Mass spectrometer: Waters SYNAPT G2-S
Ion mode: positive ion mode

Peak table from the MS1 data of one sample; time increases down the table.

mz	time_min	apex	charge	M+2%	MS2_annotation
129.015	0.57	1.6e4	-	-
144.992	0.57	5.3e3	-	-
110.072	0.63	5.4e3	-	-
114.067	0.71	4.4e5	-	-
141.066	0.71	7.3e4	-	-
118.087	0.71	5.8e4	-	-
161.100	0.71	1.5e4	-	-
137.071	0.71	1.3e4	-	-
129.067	0.71	5.9e3	-	-
144.103	0.77	3.5e6	1	-
212.103	0.77	2.2e5	-	-	C9H14N3O3+
124.087	0.77	4.8e4	-	-
269.124	0.77	1.5e4	-	-
171.077	0.77	1.1e4	-	-
166.085	0.77	8.6e3	-	-
182.058	0.77	7.7e3	-	-
132.066	0.77	5.9e3	-	-
102.055	0.77	5.2e3	-	-
130.087	0.77	5.1e3	-	-
153.066	0.85	8.5e4	1	-
231.145	0.85	4.2e4	1	-
144.066	0.85	3.7e4	-	-
150.078	0.85	3.4e4	-	-
137.046	0.85	2.5e4	-	-
188.103	0.85	2.2e4	-	-
142.087	0.85	1.9e4	-	-
182.081	0.85	1.6e4	-	-
100.076	0.85	1.3e4	-	-
130.050	0.85	1.2e4	-	-
128.071	0.85	1.1e4	-	-
154.050	0.85	8.3e3	-	-
116.071	0.85	8.2e3	-	-
114.056	0.85	8.1e3	-	-
247.140	0.85	6.8e3	-	-
169.061	0.85	6.6e3	-	-
160.134	0.85	6.5e3	-	-
204.086	0.85	6.4e3	-	-
125.071	0.85	6.2e3	-	-
123.056	0.85	5.9e3	-	-
159.077	0.85	5.9e3	-	-
231.098	0.85	5.4e3	-	-
167.057	0.91	4.8e4	-	-
267.059	0.91	9.6e3	-	-
290.135	0.91	9.0e3	-	-
226.119	0.91	5.9e3	-	-
209.056	0.91	4.8e3	-	-
215.017	0.99	1.4e5	1	-
393.983	0.99	1.8e4	-	-
423.008	0.99	1.2e4	-	-
236.999	0.99	1.1e4	-	-
201.956	0.99	8.9e3	-	-
153.041	0.99	8.5e3	-	-
407.032	0.99	7.3e3	-	-
110.036	0.99	6.5e3	-	-
240.096	1.05	1.1e4	-	-
367.150	1.11	4.5e4	1	3
146.082	1.11	3.9e4	1	-
212.054	1.11	5.4e3	-	-
344.059	1.19	2.3e4	1	-
204.134	1.19	2.1e4	-	-
139.003	1.19	1.6e4	1	-
160.109	1.19	1.6e4	-	-
136.076	1.19	1.5e4	-	-
182.081	1.19	8.5e3	1	7
165.055	1.19	7.3e3	-	-
123.045	1.19	6.5e3	-	-
303.069	1.19	5.8e3	-	-
119.050	1.19	5.8e3	-	-
241.155	1.25	5.5e4	-	-
262.038	1.25	3.0e4	-	-
216.033	1.25	2.9e4	-	-
247.129	1.25	1.7e4	1	-
256.093	1.25	8.8e3	-	-
274.103	1.25	7.7e3	-	-
204.063	1.25	7.0e3	-	-
252.073	1.25	5.6e3	-	-
384.115	1.25	5.6e3	1	-
306.002	1.25	4.9e3	-	-
170.093	1.33	8.6e4	1	-
245.161	1.33	2.7e4	1	-
100.076	1.33	1.4e4	-	-
142.098	1.33	1.1e4	-	-
136.062	1.33	7.4e3	-	-
268.104	1.33	7.3e3	-	-
136.040	1.38	2.9e4	-	-
330.060	1.38	1.1e4	-	-
154.050	1.38	8.0e3	-	-
153.066	1.46	2.3e5	1	-
174.124	1.46	1.1e5	1	-
173.079	1.46	2.5e4	-	-
182.068	1.52	4.1e4	-	-
144.066	1.52	1.4e4	-	-
168.064	1.52	1.1e4	-	-
166.050	1.52	8.3e3	-	-
276.144	1.58	4.3e4	-	-
257.114	1.58	2.4e4	-	-
239.101	1.58	1.6e4	-	-
343.064	1.58	1.3e4	-	-
183.052	1.66	1.1e5	-	-
260.150	1.66	8.9e4	-	-
218.139	1.66	4.9e4	-	-
203.082	1.66	3.7e4	-	-
221.092	1.66	1.9e4	1	-	C11H13N2O3+
254.111	1.66	1.9e4	-	-
175.087	1.66	1.9e4	-	-
407.116	1.66	1.3e4	-	-
130.066	1.66	1.1e4	-	-
157.077	1.66	8.2e3	-	-
155.057	1.66	7.8e3	-	-
158.061	1.66	6.8e3	-	-
159.066	1.66	6.2e3	-	-
121.085	1.66	5.8e3	-	-
128.071	1.66	5.5e3	-	-
215.103	1.66	5.4e3	-	-
145.050	1.66	5.3e3	-	-
180.088	1.71	8.0e4	-	-
125.024	1.71	1.1e4	-	-
312.130	1.71	1.0e4	1	-
103.055	1.71	7.9e3	-	-
194.104	1.71	4.9e3	-	-
334.111	1.71	4.9e3	-	-
167.057	1.79	5.3e5	-	-	C6H7N4O2+
166.073	1.79	6.6e4	-	-
262.165	1.79	3.2e4	-	-
227.103	1.79	2.3e4	-	-
288.144	1.79	2.1e4	-	-
226.119	1.79	1.7e4	-	-
272.124	1.79	1.0e4	-	-
201.074	1.79	6.8e3	-	-
245.150	1.79	6.1e3	-	-
209.092	1.79	5.4e3	-	-
290.160	1.85	1.0e5	-	-
120.081	1.85	7.4e4	-	-	C8H10N+
118.087	1.85	3.8e4	-	-
184.097	1.85	1.9e4	-	-
253.117	1.85	1.7e4	-	-
182.080	1.85	1.5e4	-	-
334.186	1.85	1.2e4	-	-
169.098	1.85	1.1e4	-	-
285.144	1.85	9.8e3	-	-
217.105	1.85	9.2e3	-	-
137.046	1.85	7.0e3	-	-
199.108	1.85	7.0e3	-	-
192.066	1.85	6.4e3	-	-
353.084	1.85	6.1e3	-	-
346.222	1.85	5.5e3	-	-
250.093	1.85	5.2e3	-	-
197.067	1.93	1.5e5	-	-
148.113	1.93	2.8e4	-	-
303.095	1.93	2.1e4	-	-
129.055	1.93	2.1e4	-	-
279.134	1.93	1.8e4	-	-
130.050	1.93	1.5e4	-	-
154.050	1.93	1.4e4	-	-
274.165	1.93	1.3e4	-	-
170.080	1.93	1.2e4	-	-
223.096	1.93	1.0e4	-	-
107.050	1.93	7.4e3	-	-
237.124	1.93	6.9e3	-	-
192.102	1.93	6.2e3	-	-
243.134	1.93	5.9e3	-	-
381.079	1.93	5.7e3	-	-
255.084	1.93	5.6e3	-	-
204.086	1.93	5.4e3	-	-
240.123	1.93	5.2e3	-	-
213.124	1.93	5.2e3	-	-
232.155	1.99	8.1e5	-	-
181.073	1.99	5.2e5	-	-
247.129	1.99	9.5e4	-	-
275.110	1.99	7.8e4	-	-
121.029	1.99	7.6e4	-	-
132.045	1.99	7.1e4	1	-
126.092	1.99	4.6e4	-	-
201.124	1.99	4.4e4	-	-
206.045	1.99	3.1e4	-	-
195.113	1.99	1.5e4	-	-
137.061	1.99	1.4e4	-	-
314.160	1.99	1.3e4	-	-
229.118	1.99	1.1e4	-	-
116.071	1.99	9.5e3	-	-
283.128	1.99	8.1e3	-	-
362.155	1.99	7.2e3	-	-
104.051	1.99	6.8e3	-	-
326.160	1.99	6.2e3	-	-
172.097	1.99	5.9e3	-	-
122.028	1.99	5.6e3	-	-
269.112	1.99	5.5e3	-	-
155.070	1.99	5.3e3	-	-
277.117	1.99	5.2e3	-	-
274.092	1.99	5.0e3	-	-
255.134	1.99	5.0e3	-	-
188.071	2.05	1.3e6	-	-	C11H10NO2+
146.061	2.05	5.6e5	-	-
144.081	2.05	1.8e5	-	-
118.066	2.05	1.5e5	-	-
205.098	2.05	1.3e5	-	-
151.039	2.05	1.3e5	-	-
170.061	2.05	7.0e4	1	-
302.196	2.05	6.4e4	1	-
132.103	2.05	5.3e4	-	-
